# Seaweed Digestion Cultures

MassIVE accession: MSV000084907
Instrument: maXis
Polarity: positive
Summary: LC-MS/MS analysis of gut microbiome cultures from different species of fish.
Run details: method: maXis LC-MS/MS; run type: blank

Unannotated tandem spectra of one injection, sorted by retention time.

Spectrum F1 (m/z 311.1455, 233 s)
mz,intensity
92.0486,14
108.0431,27
109.0467,2
125.0545,2
127.0485,4
141.0520,3
154.0603,5
155.0668,7
156.0094,39
156.0750,100
157.0144,2
157.0770,4
158.0081,2
173.0575,7
218.0210,9
230.0758,2
245.1017,15
246.1046,2

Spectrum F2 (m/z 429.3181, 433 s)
mz,intensity
80.9474,13
82.9437,8
138.9072,7
158.9639,5
179.0686,6
196.8673,5
205.0826,5
209.0778,5
309.2767,9
429.3171,100

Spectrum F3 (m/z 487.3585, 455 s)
mz,intensity
80.9477,5
123.0407,2
138.9069,3
175.0343,2
196.8605,3
198.8620,4
209.0739,2
237.1091,2
254.8234,2
263.0470,4
311.1443,2
319.1074,8
320.1082,2
375.1727,13
376.1768,5
431.2390,2
432.2364,2
487.3600,100

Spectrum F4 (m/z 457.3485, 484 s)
mz,intensity
80.9485,4
82.9483,3
97.0608,4
123.0420,4
196.8627,4
237.1042,3
239.0876,4
254.8192,3
457.3478,100

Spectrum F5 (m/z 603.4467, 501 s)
mz,intensity
80.9475,7
123.0390,14
137.0556,7
196.8639,6
209.0773,5
211.0900,8
216.9181,5
254.8235,8
256.8202,8
281.1340,5
283.1130,8
293.1336,6
295.1119,5
601.3806,7
603.4462,100

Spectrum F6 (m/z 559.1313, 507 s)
mz,intensity
123.0417,9
137.0571,3
158.9616,3
181.0806,3
193.1281,2
195.1026,2
197.0777,3
216.9204,3
225.0392,2
295.1512,2
557.4216,2
559.1315,100

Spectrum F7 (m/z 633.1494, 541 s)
mz,intensity
123.0395,3
123.0800,1
138.9037,2
181.0854,2
196.8638,2
198.8594,2
223.0641,3
242.8463,2
256.8172,1
266.9974,2
268.9898,2
269.1390,1
281.0513,2
301.0560,2
356.0698,3
357.0685,3
631.4846,2
633.1497,100

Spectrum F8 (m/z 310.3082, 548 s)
mz,intensity
80.9475,100
83.0873,31
88.0730,32
100.1152,29
102.0894,48
107.0810,32
109.1011,31
111.0776,57
121.0990,44
128.1064,54
137.1335,28
184.8845,30
237.1113,38
242.2522,29
251.1248,55

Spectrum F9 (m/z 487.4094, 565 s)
mz,intensity
123.0389,9
138.9037,5
140.9023,3
158.9632,3
196.8619,8
198.8596,4
209.0782,4
223.0940,5
237.1051,3
251.1262,3
254.8226,2
279.1585,2
297.1386,2
311.1414,3
369.1436,3
485.4008,4
487.4110,100

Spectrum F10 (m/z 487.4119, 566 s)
mz,intensity
80.9477,13
123.0413,3
132.9848,4
140.9017,3
181.0810,4
184.8836,6
193.0789,5
196.8675,5
198.8577,4
209.0773,6
211.0859,3
216.9213,3
223.0895,3
237.1051,3
242.8450,5
357.1510,3
485.3899,6
487.4117,100

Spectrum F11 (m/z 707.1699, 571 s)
mz,intensity
123.0406,2
137.0558,2
177.0867,1
179.0649,2
193.0816,2
195.1028,2
198.8593,2
216.9201,2
237.1045,2
254.8265,2
256.8167,2
271.1138,1
283.1134,2
295.1508,2
307.1451,1
357.1533,2
358.0645,1
707.1692,100

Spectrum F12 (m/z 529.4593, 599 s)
mz,intensity
80.9475,5
123.0416,9
137.0543,4
163.0733,2
179.0672,3
181.0827,5
193.0797,4
195.0957,3
197.0784,5
205.0868,2
209.0759,3
211.0927,3
237.1099,4
239.1234,3
253.1060,2
283.2596,2
527.4411,14
529.4583,100

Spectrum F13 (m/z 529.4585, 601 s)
mz,intensity
80.9469,12
123.0391,16
137.0558,12
165.0492,8
179.0649,9
193.0813,14
209.0761,24
211.0906,9
223.0900,9
237.1083,12
251.1206,11
253.1020,8
263.1229,7
279.1162,7
323.1474,7
527.2537,8
527.4335,15
529.4570,100

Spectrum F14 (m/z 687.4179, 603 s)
mz,intensity
123.0405,34
181.0825,11
193.0825,11
195.0990,19
198.8587,11
237.1087,13
251.1195,9
256.8183,18
267.1190,17
295.1519,10
325.1587,12
353.1587,9
381.1870,9
628.5416,11
685.3604,17
685.4404,96
685.5727,25
687.4217,100

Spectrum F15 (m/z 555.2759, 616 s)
mz,intensity
123.0405,100
181.0820,56
193.0814,60
195.0950,28
197.0778,37
211.0926,38
223.0918,34
235.1292,44
237.1097,49
251.1245,52
253.1039,44
267.1202,34
295.1472,30
307.1460,28
311.1436,37
323.1434,28
327.1428,28
553.2911,49

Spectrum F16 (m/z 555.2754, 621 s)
mz,intensity
123.0403,84
124.0462,27
137.0564,69
179.0660,41
181.0804,41
193.0834,53
195.0971,43
197.0740,32
209.0782,39
221.1141,41
237.1079,100
251.1248,33
253.1025,39
265.0988,29
293.1348,32
295.1518,52
311.1440,38
553.2895,65

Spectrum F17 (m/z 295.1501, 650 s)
mz,intensity
90.9765,10
123.0398,17
123.0809,6
137.0566,14
177.0830,5
179.0658,100
181.0809,11
195.0975,34
221.1122,7
223.0960,6
235.0911,32
235.1293,10
235.1601,5
237.1086,91
254.2830,5
293.1317,27
293.1727,13
295.1483,24

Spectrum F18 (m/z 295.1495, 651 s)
mz,intensity
107.0847,6
123.0415,16
135.0755,5
179.0661,100
179.1042,10
195.0964,33
221.1139,8
223.0922,7
235.0942,42
235.1269,22
237.1081,92
238.1125,6
239.0867,6
293.1310,27
293.1719,10
295.1469,18

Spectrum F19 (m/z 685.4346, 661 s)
mz,intensity
80.9471,5
123.0408,15
137.0562,9
181.0797,9
195.0975,10
209.0766,9
237.1080,11
253.1019,7
254.8236,6
256.8200,8
258.8169,6
267.1149,8
283.1130,7
295.1493,6
383.1625,6
627.5681,9
683.6295,14
685.4357,100

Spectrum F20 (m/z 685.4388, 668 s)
mz,intensity
123.0406,13
137.0557,10
179.0663,6
181.0805,8
193.0810,8
195.0978,9
197.0789,6
209.0780,7
211.0911,6
216.9220,6
237.1099,9
251.1251,8
253.1059,8
295.1488,7
323.1466,9
627.5645,7
683.6198,10
685.4374,100

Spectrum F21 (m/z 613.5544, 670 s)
mz,intensity
123.0408,23
137.0547,18
163.0719,11
177.0881,10
181.0821,33
193.0794,10
195.0961,10
197.0775,14
216.9212,10
235.1270,10
237.1091,27
267.1181,13
295.1494,15
323.1470,13
325.1603,11
611.2974,10
611.5342,12
613.5546,100

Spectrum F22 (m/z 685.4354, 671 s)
mz,intensity
123.0400,5
137.0545,4
193.0809,5
195.0960,5
197.0754,8
209.0767,4
211.0920,4
235.1293,4
237.1063,7
251.1248,5
267.1196,5
295.1508,5
311.1417,5
323.1500,3
381.1947,4
683.3588,3
683.6270,5
685.4346,100

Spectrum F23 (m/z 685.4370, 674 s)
mz,intensity
685.4371,100

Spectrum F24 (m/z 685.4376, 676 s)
mz,intensity
685.4370,100

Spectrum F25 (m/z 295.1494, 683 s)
mz,intensity
90.9773,7
123.0400,18
158.9630,5
177.0854,13
179.0656,100
181.0880,6
195.0963,29
207.0974,7
221.1097,7
235.0904,58
235.1302,11
236.0990,6
236.1327,7
237.1080,94
238.1143,11
293.1365,20
293.1683,10
295.1468,13

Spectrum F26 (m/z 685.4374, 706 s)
mz,intensity
80.9480,5
123.0411,11
137.0573,6
177.0878,5
181.0831,5
197.0775,7
198.8599,5
207.0999,5
209.0774,12
216.9197,5
237.1079,6
253.1038,5
295.1488,8
311.1433,6
323.1464,6
325.1577,5
683.6312,21
685.4373,100

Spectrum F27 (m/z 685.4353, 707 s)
mz,intensity
123.0413,10
137.0578,5
179.0662,6
181.0817,5
195.0952,7
197.0779,9
209.0774,9
223.0950,5
237.1048,8
251.1245,4
255.1157,5
293.1349,6
295.1500,6
309.1299,6
311.1504,4
323.1426,4
683.6362,18
685.4359,100

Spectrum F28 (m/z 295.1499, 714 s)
mz,intensity
90.9753,5
123.0422,10
133.0995,5
137.0564,7
163.0703,8
179.0658,92
181.0831,7
193.0833,6
195.0978,20
221.1120,6
223.0885,6
235.0912,32
235.1271,15
237.1074,100
249.1094,5
293.1333,22
293.1649,10
295.1529,13

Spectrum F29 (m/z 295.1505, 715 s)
mz,intensity
90.9740,7
123.0403,28
137.0548,5
158.9606,7
179.0656,100
180.0708,7
195.0959,24
221.1123,7
223.0953,7
235.0910,42
235.1269,18
236.0977,9
237.1087,82
238.1125,17
279.1191,7
293.1355,15
293.1736,12
295.1493,16

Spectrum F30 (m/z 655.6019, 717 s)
mz,intensity
123.0413,12
137.0568,8
177.0892,6
179.0650,7
181.0817,4
193.0834,9
195.0979,4
197.0773,8
206.8957,7
209.0768,5
216.9200,9
237.1101,12
256.8203,4
265.1418,4
267.1211,4
295.1504,6
323.1456,5
655.5992,100

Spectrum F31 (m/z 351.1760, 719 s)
mz,intensity
90.9752,10
123.0399,16
179.0641,9
179.0993,9
181.0795,15
193.0807,11
209.0734,9
223.0927,20
233.1150,9
235.0914,50
235.1292,9
237.1073,21
291.1198,9
291.1546,18
293.1340,100
294.1371,11
349.1846,23
351.1764,29

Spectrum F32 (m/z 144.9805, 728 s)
mz,intensity
103.9536,28
105.9519,10
121.9648,100
123.9617,22
131.9599,77
133.9594,13

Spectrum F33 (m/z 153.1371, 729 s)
mz,intensity
83.0594,5
95.0600,3
96.0795,13
98.0831,7
109.0747,3
110.0927,2
111.0878,4
124.0929,2
125.1062,12
137.0933,3
153.1368,100

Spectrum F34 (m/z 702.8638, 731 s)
mz,intensity
90.9757,5
158.9624,22
226.9498,100
227.9544,4
228.9552,2
294.9368,6
362.9252,18
363.9284,1
430.9104,7

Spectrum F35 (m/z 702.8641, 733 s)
mz,intensity
90.9761,6
158.9626,27
159.9654,1
216.9190,1
226.9499,100
227.9548,4
228.9560,1
294.9397,3
362.9242,13
363.9291,1
430.9113,6

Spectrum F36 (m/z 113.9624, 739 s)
mz,intensity
89.0002,31
90.9468,59
98.0072,49
100.9418,58
100.9545,100
103.9426,51
107.0102,26
